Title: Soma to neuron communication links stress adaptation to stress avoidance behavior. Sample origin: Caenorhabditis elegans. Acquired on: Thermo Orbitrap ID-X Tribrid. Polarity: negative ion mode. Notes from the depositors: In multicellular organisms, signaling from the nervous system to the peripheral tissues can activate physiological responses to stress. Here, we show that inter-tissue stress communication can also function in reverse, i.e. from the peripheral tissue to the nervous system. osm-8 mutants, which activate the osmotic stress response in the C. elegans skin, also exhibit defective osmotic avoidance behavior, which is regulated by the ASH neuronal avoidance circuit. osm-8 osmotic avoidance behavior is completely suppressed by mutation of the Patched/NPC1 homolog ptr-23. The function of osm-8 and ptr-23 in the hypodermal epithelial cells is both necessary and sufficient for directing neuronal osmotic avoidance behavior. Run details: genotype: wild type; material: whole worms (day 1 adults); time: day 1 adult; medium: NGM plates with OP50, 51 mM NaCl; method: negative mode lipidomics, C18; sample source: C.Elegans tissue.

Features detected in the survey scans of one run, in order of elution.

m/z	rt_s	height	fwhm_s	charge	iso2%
648.349	172	2.5e5	9	-	-
569.320	172	8.8e4	9	-	-
361.132	172	7.3e4	12	-	-
552.330	172	7.2e4	8	-	-
340.293	172	7.2e4	46	-	-
501.270	172	6.6e4	128	-	-
254.220	172	6.2e4	46	-	-
607.334	172	5.6e4	29	-	-
301.153	172	5.4e4	9	-	-
529.301	172	5.1e4	50	-	-
415.160	172	4.8e4	40	-	-
573.291	172	4.6e4	49	-	-
371.134	172	4.6e4	34	-	-
288.292	172	4.5e4	40	-	-
487.255	173	2.0e5	15	1	-
516.157	173	1.2e5	12	-	-
599.220	173	9.6e4	8	-	-
264.160	173	7.9e4	24	-	-
515.126	173	7.5e4	21	-	-
593.099	173	7.4e4	17	-	-
567.155	173	5.8e4	12	-	-
501.343	173	5.2e4	8	-	-
416.021	173	4.8e4	30	-	-
386.291	173	4.8e4	11	-	-
330.265	175	3.8e5	12	1	-
397.135	175	1.4e5	12	-	-
440.288	176	3.6e5	35	1	-
362.186	176	2.9e5	12	1	31
337.143	176	2.2e5	11	-	-
423.202	176	1.8e5	9	-	-
603.339	176	1.5e5	9	-	-
339.139	176	1.1e5	8	-	-
561.291	176	6.5e4	100	-	-
305.023	176	5.1e4	41	-	-
368.280	176	4.8e4	8	-	-
388.205	176	4.5e4	47	-	-
442.206	178	2.7e5	14	-	-
454.858	178	2.4e5	12	1	-
492.309	178	1.0e5	18	-	-
462.848	178	9.3e4	9	-	-
